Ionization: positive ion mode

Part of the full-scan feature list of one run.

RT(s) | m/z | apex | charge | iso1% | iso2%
1015 | 345.240 | 3.5e1 | - | - | -
1016 | 760.436 | 5.2e1 | - | - | -
1016 | 740.479 | 3.9e1 | - | - | -
1016 | 610.183 | 3.2e1 | - | - | -
1016 | 698.444 | 1.2e2 | 1 | 39 | -
1016 | 658.410 | 7.2e1 | - | - | -
1016 | 106.904 | 6.1e1 | - | - | -
1016 | 743.433 | 5.2e1 | - | - | -
1016 | 663.385 | 4.7e1 | - | - | -
1017 | 786.459 | 1.2e2 | 1 | 48 | -
1017 | 808.539 | 4.7e1 | - | - | -
1017 | 815.496 | 3.6e1 | - | - | -
1017 | 685.414 | 3.3e1 | - | - | -
1017 | 831.562 | 1.2e2 | 1 | 52 | 30
1017 | 778.538 | 9.5e1 | 1 | 52 | -
1017 | 337.268 | 6.1e1 | - | - | -
1018 | 826.543 | 1.1e2 | - | - | -
1018 | 847.561 | 8.9e1 | - | - | -
1018 | 747.498 | 7.9e1 | 1 | 61 | -
1018 | 515.364 | 5.2e1 | - | - | -
1018 | 926.575 | 5.1e1 | 1 | 52 | -
1018 | 848.575 | 1.2e2 | 1 | 56 | -
1018 | 757.480 | 3.3e1 | - | - | -
1019 | 834.565 | 1.2e2 | 1 | 53 | -
1019 | 469.271 | 4.9e1 | 1 | 34 | -
1019 | 584.442 | 3.7e1 | - | - | -
1019 | 333.238 | 3.6e1 | 1 | 28 | -
1020 | 308.227 | 1.3e2 | - | - | -
1020 | 588.458 | 1.2e2 | - | - | -
1020 | 729.486 | 1.2e2 | - | - | -
1020 | 794.559 | 6.4e1 | - | - | -
1020 | 233.183 | 5.7e1 | - | - | -
1020 | 827.539 | 5.6e1 | - | - | -
1020 | 583.426 | 5.5e1 | - | - | -
1020 | 475.332 | 4.6e1 | - | - | -
1020 | 655.271 | 4.6e1 | - | - | -
1020 | 555.399 | 4.3e1 | - | - | -
1020 | 305.204 | 3.9e1 | - | - | -
1020 | 353.264 | 3.8e1 | - | - | -
1020 | 1084.830 | 8.0e1 | 1 | 64 | -
1020 | 515.371 | 5.1e1 | - | - | -
1020 | 309.233 | 4.7e1 | - | - | -
1020 | 836.553 | 4.2e1 | - | - | -
1020 | 821.526 | 3.8e1 | - | - | -
1021 | 501.350 | 1.3e2 | - | - | -
1021 | 857.398 | 4.4e1 | - | - | -
1022 | 340.347 | 9.2e1 | - | - | -
1022 | 605.364 | 4.9e1 | - | - | -
1022 | 461.322 | 1.1e2 | 1 | 28 | -
1022 | 658.410 | 9.2e1 | 1 | 43 | -
1022 | 810.530 | 7.3e1 | 1 | 53 | 23
1022 | 743.428 | 6.3e1 | - | - | -
1022 | 685.425 | 4.6e1 | 1 | 53 | -
1022 | 479.327 | 4.1e1 | - | - | -
1023 | 698.441 | 1.3e2 | 1 | 45 | -
1023 | 952.585 | 6.1e1 | 1 | 51 | -
1023 | 787.464 | 5.5e1 | - | - | -
1023 | 502.354 | 5.5e1 | - | - | -
1023 | 721.406 | 3.7e1 | - | - | -
1023 | 610.179 | 7.3e1 | 1 | 57 | 47
1023 | 808.544 | 4.4e1 | - | - | -
1024 | 639.275 | 4.4e1 | - | - | -
1024 | 651.270 | 4.1e1 | - | - | -
1024 | 536.160 | 3.5e1 | - | - | -
1026 | 146.979 | 4.9e1 | - | - | -
1026 | 957.597 | 4.1e1 | - | - | -
1026 | 833.644 | 3.8e1 | - | - | -
1026 | 106.906 | 9.3e1 | - | - | -
1026 | 828.682 | 8.9e1 | 1 | 75 | 22
1027 | 980.621 | 5.0e1 | 1 | 53 | -
1027 | 190.959 | 4.0e1 | - | - | -
1027 | 757.517 | 3.8e1 | - | - | -
1027 | 889.535 | 3.4e1 | - | - | -
1028 | 976.539 | 5.8e1 | - | - | -
1028 | 489.348 | 4.7e1 | - | - | -
1028 | 570.432 | 3.4e1 | - | - | -
1028 | 975.537 | 1.1e2 | 1 | 53 | -
1028 | 848.502 | 4.8e1 | - | - | -
1028 | 790.546 | 3.5e1 | - | - | -
1029 | 391.278 | 1.2e2 | - | - | -
1029 | 1045.472 | 6.7e1 | 1 | 48 | -
1029 | 639.272 | 4.8e1 | 1 | 54 | -
1029 | 933.521 | 3.8e1 | 1 | 66 | -
1029 | 371.311 | 7.7e1 | - | - | -
1029 | 142.096 | 7.0e1 | - | - | -
1029 | 854.406 | 3.5e1 | - | - | -
1030 | 291.299 | 5.3e1 | - | - | -
1030 | 445.349 | 4.7e1 | - | - | -
1030 | 293.281 | 3.5e1 | - | - | -
1030 | 661.160 | 3.4e1 | - | - | -
1031 | 111.116 | 1.2e2 | - | - | -
1031 | 621.262 | 7.7e1 | - | - | -
1031 | 267.263 | 7.0e1 | - | - | -
1031 | 982.631 | 4.9e1 | 1 | 69 | -
1031 | 109.102 | 4.6e1 | - | - | -
1031 | 354.329 | 4.5e1 | - | - | -
1031 | 125.132 | 4.3e1 | - | - | -
1031 | 651.275 | 3.7e1 | - | - | -
1031 | 372.311 | 3.3e1 | - | - | -
1031 | 419.309 | 1.1e2 | 1 | 37 | -
